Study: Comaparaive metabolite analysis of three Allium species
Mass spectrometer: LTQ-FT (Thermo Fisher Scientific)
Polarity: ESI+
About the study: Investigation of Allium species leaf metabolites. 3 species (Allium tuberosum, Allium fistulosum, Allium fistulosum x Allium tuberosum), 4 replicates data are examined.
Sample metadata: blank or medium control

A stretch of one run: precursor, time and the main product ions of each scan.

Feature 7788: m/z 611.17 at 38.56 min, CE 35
<m_z>195.17 196.18 236.14 349.33 365.22 366.33 368.32 369.21 397.27 398.29 399.27 414.31 435.17 436.41 437.24 448.22 449.27 450.32 578.27 579.31 592.29 593.25</m_z>
<abundance>12 7 6 2 7 14 5 10 41 100 12 2 2 6 12 41 99 14 34 6 4 5</abundance>

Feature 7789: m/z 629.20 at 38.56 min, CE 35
<m_z>223.03 224.13 267.17 268.25 282.05 355.10 356.13 370.97 372.00 374.95 445.05 446.12 479.80 577.80 582.78 593.18 594.07 610.51 611.31 613.12 613.82 620.73</m_z>
<abundance>32 33 13 14 12 57 41 100 83 11 19 31 10 14 13 28 19 41 29 12 11 10</abundance>

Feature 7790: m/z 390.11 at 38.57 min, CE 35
<m_z>163.78 165.03 270.29 297.86 307.99 321.82 333.22 334.60 343.03 344.11 345.24 348.77 353.50 361.94 363.36 371.27 372.29 373.32 374.98 376.04 380.84 387.17</m_z>
<abundance>9 10 8 19 100 20 14 12 9 16 12 16 12 22 11 11 81 11 18 13 11 9</abundance>

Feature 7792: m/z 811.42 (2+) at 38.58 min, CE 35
<m_z>308.18 666.08 679.82 680.51 722.66 723.70 727.76 736.62 737.56 788.14 789.18 793.15 794.05 801.32 994.55 1065.47 1066.52 1164.55 1165.56 1166.58 1221.57 1222.56</m_z>
<abundance>3 11 26 26 14 4 5 100 15 19 3 6 4 3 4 7 5 17 10 5 7 4</abundance>

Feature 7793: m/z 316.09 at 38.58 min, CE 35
<m_z>120.15 151.21 189.02 199.22 243.43 245.21 252.11 255.00 260.95 272.01 273.24 274.13 274.87 279.08 287.13 288.46 297.31 298.40 300.24 301.29 306.74 308.33</m_z>
<abundance>16 11 15 10 11 13 13 16 100 17 18 13 23 21 25 29 58 34 43 14 16 16</abundance>

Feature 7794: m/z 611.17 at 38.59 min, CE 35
<m_z>195.09 196.16 236.20 237.25 365.21 366.24 367.31 368.23 369.21 397.29 398.27 399.35 435.18 436.16 437.15 448.25 449.26 450.23 578.29 579.25 592.26 593.35</m_z>
<abundance>13 5 6 3 7 15 3 5 8 40 100 15 2 5 12 47 89 14 26 6 3 5</abundance>

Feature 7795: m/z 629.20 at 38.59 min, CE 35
<m_z>208.09 223.16 282.37 355.09 356.17 370.41 371.07 371.99 415.39 429.20 446.01 583.13 592.27 593.41 600.81 605.69 609.72 610.44 611.26 613.86 614.93 617.59</m_z>
<abundance>16 39 19 64 50 20 100 72 16 15 37 15 19 70 15 40 14 42 40 19 21 18</abundance>

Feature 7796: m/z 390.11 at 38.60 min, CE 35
<m_z>136.10 164.03 165.02 236.25 251.15 254.05 264.23 308.02 321.95 327.09 342.96 344.15 348.79 354.25 368.67 371.30 372.51 375.12 376.09 380.75 381.76 386.94</m_z>
<abundance>10 20 14 11 9 10 13 100 11 15 14 27 17 11 14 28 61 28 9 8 11 8</abundance>

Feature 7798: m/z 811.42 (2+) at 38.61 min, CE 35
<m_z>308.21 666.02 679.81 680.52 722.62 723.66 728.02 736.60 737.51 788.14 789.05 793.14 794.05 801.72 994.42 1065.47 1066.53 1164.58 1165.62 1166.60 1221.60 1222.66</m_z>
<abundance>3 13 25 35 14 3 4 100 13 18 4 7 4 6 4 7 3 15 10 3 7 4</abundance>

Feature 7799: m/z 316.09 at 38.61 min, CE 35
<m_z>120.29 187.09 204.41 235.34 243.29 249.18 250.93 252.04 260.87 268.69 273.09 274.52 277.14 279.26 283.25 288.59 290.69 297.29 298.12 300.04 301.24 307.41</m_z>
<abundance>10 8 13 8 8 8 17 14 100 13 43 9 11 13 20 12 18 66 33 16 20 12</abundance>

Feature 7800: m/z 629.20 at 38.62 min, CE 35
<m_z>191.08 206.96 208.30 223.13 224.15 267.07 355.06 356.05 370.88 371.99 415.18 444.97 445.84 548.80 579.06 583.18 592.83 593.77 601.22 610.51 611.50 613.23</m_z>
<abundance>13 17 24 41 12 19 39 32 79 100 17 24 24 11 9 9 42 47 15 46 13 24</abundance>

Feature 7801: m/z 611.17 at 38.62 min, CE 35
<m_z>195.09 196.18 236.06 237.16 365.23 366.25 367.27 368.23 369.29 397.39 398.24 399.29 435.34 436.22 437.18 448.16 449.17 450.28 578.27 579.38 592.30 593.29</m_z>
<abundance>11 7 7 6 5 15 3 8 8 51 89 16 3 6 15 42 100 14 36 10 5 4</abundance>

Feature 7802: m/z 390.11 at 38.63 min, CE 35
<m_z>164.14 263.06 265.03 307.97 317.24 333.19 334.16 343.22 344.19 346.36 348.48 353.84 362.20 369.46 371.31 372.26 374.35 375.06 375.99 380.75 382.21 385.50</m_z>
<abundance>33 15 17 68 18 19 16 22 41 23 14 15 16 21 79 100 31 29 19 21 14 14</abundance>

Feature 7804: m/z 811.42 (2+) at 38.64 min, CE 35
<m_z>666.05 666.98 680.14 681.05 722.68 723.52 727.56 736.31 737.07 788.21 789.06 792.74 793.66 801.60 994.48 1065.45 1066.37 1164.54 1165.53 1166.56 1221.59 1222.61</m_z>
<abundance>19 7 72 16 20 5 7 83 100 33 7 5 13 9 8 10 7 21 16 5 11 6</abundance>

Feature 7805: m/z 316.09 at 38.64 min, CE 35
<m_z>134.00 250.30 261.10 268.43 271.38 272.53 273.18 273.88 275.06 278.42 279.31 286.34 287.35 288.42 294.17 297.55 298.40 299.54 301.38 304.38 306.80 307.95</m_z>
<abundance>17 14 100 13 20 18 40 14 27 26 16 17 26 31 18 46 24 23 13 35 64 62</abundance>

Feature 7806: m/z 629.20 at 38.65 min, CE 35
<m_z>207.10 222.99 267.11 268.03 355.02 355.99 370.94 372.00 415.23 428.95 430.15 445.08 445.97 463.74 582.71 593.08 593.79 605.80 610.21 611.04 613.70 614.74</m_z>
<abundance>40 29 19 15 43 64 93 100 32 11 14 24 36 10 18 24 35 31 42 33 21 11</abundance>

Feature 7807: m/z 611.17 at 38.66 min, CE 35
<m_z>174.20 195.06 196.18 236.17 237.19 365.28 366.25 367.22 368.20 369.23 397.26 398.21 399.25 436.31 437.23 448.17 449.22 450.24 578.28 579.27 592.26 593.37</m_z>
<abundance>4 17 7 6 4 5 14 4 6 14 46 97 16 9 13 43 100 16 42 7 4 5</abundance>

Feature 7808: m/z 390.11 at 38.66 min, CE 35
<m_z>137.04 164.15 165.23 254.28 265.30 284.96 303.52 307.88 322.28 330.05 332.62 333.82 344.27 346.42 349.08 368.60 371.30 372.25 373.19 375.05 376.01 382.04</m_z>
<abundance>12 16 21 10 18 19 20 100 14 15 11 11 15 20 37 14 22 86 10 17 10 12</abundance>

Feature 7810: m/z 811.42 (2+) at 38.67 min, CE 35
<m_z>666.05 680.11 681.10 722.56 723.48 727.74 736.61 737.54 787.82 788.61 793.21 794.13 801.94 994.42 995.36 1065.43 1066.57 1164.59 1165.50 1166.53 1221.65 1222.67</m_z>
<abundance>16 58 8 15 3 4 100 20 11 12 6 5 4 5 3 6 4 17 8 3 7 5</abundance>

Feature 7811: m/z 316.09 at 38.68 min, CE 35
<m_z>129.44 135.15 162.54 176.72 207.03 218.14 240.11 243.59 261.03 261.86 270.04 272.16 273.12 278.95 288.18 293.91 297.42 298.23 300.02 302.52 307.30 308.70</m_z>
<abundance>12 18 16 12 17 31 16 14 92 18 22 17 100 25 30 19 89 37 69 26 13 25</abundance>

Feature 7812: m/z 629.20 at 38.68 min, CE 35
<m_z>206.91 208.17 223.02 267.08 355.07 356.08 370.36 371.05 372.01 443.18 444.91 445.91 499.92 583.01 592.95 593.81 597.89 599.00 610.09 611.17 613.49 615.41</m_z>
<abundance>24 20 22 23 52 34 14 76 100 22 34 57 14 19 48 51 16 16 64 58 43 13</abundance>

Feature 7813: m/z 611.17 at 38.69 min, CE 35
<m_z>195.10 196.18 236.20 237.19 365.23 366.23 367.25 368.18 369.24 397.26 398.28 399.33 436.26 437.22 448.27 449.28 450.32 577.56 578.32 579.33 592.21 593.36</m_z>
<abundance>15 5 6 4 7 11 4 5 12 46 100 17 8 13 40 93 16 3 33 6 5 6</abundance>

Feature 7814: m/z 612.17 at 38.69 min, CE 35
<m_z>195.15 196.09 366.23 367.16 368.19 369.21 370.23 397.28 398.27 399.22 400.31 436.17 437.15 438.15 448.26 449.25 450.22 451.31 579.15 580.37 593.25 594.28</m_z>
<abundance>8 7 8 7 8 7 9 28 64 84 7 5 7 15 14 56 100 11 42 5 7 9</abundance>

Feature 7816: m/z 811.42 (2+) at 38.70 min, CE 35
<m_z>666.13 679.76 680.55 722.63 727.92 728.65 736.58 737.48 788.13 789.03 792.89 793.61 794.52 801.70 994.48 1065.49 1066.51 1164.55 1165.56 1166.57 1221.53 1222.54</m_z>
<abundance>13 28 29 12 3 3 100 21 20 6 3 8 3 6 4 9 4 17 10 3 8 5</abundance>

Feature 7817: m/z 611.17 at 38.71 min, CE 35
<m_z>195.06 196.16 224.17 236.20 237.19 365.28 366.21 367.21 368.21 369.24 397.26 398.28 399.38 435.28 436.19 437.16 448.23 449.26 450.34 578.23 579.31 593.24</m_z>
<abundance>13 6 5 5 5 5 11 3 5 12 45 92 18 4 6 17 36 100 16 31 5 5</abundance>

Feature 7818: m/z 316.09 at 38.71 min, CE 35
<m_z>95.22 148.09 174.23 202.61 203.35 219.56 236.76 242.72 252.13 255.09 260.99 270.03 273.12 279.14 281.65 287.61 296.04 297.46 298.26 300.32 301.58 308.53</m_z>
<abundance>8 10 9 8 9 10 10 13 10 9 100 10 28 26 12 21 7 49 30 10 7 45</abundance>

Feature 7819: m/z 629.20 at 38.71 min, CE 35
<m_z>207.11 223.14 224.27 266.94 268.07 355.03 356.13 370.89 372.03 430.17 445.08 445.99 494.40 558.21 582.91 592.81 593.70 605.12 610.45 611.32 613.84 617.06</m_z>
<abundance>29 45 19 25 17 57 62 79 100 22 35 21 17 19 23 21 40 19 63 72 16 17</abundance>

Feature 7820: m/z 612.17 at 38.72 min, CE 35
<m_z>195.06 196.05 365.22 366.19 367.27 368.34 370.34 397.22 398.20 399.19 400.26 436.41 438.20 448.24 449.22 450.22 451.34 578.64 579.29 580.39 593.44 594.34</m_z>
<abundance>12 6 8 9 12 6 9 30 60 83 9 7 13 17 64 100 17 9 28 8 6 6</abundance>

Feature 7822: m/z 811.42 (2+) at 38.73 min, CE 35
<m_z>665.80 666.52 680.07 680.99 722.65 727.76 728.66 736.60 737.58 787.85 788.59 793.20 794.02 801.78 994.50 1065.45 1066.50 1164.54 1165.55 1166.50 1221.58 1222.61</m_z>
<abundance>6 8 53 11 14 5 3 100 21 14 11 7 4 6 4 7 4 16 11 4 7 6</abundance>

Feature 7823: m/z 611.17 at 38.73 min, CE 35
<m_z>195.09 196.07 236.15 237.17 365.23 366.25 367.28 368.20 369.24 397.28 398.26 399.35 436.16 437.13 448.22 449.24 450.33 577.65 578.31 579.33 592.29 593.26</m_z>
<abundance>12 7 5 4 6 11 3 5 8 45 100 14 8 13 44 98 18 4 32 9 3 4</abundance>
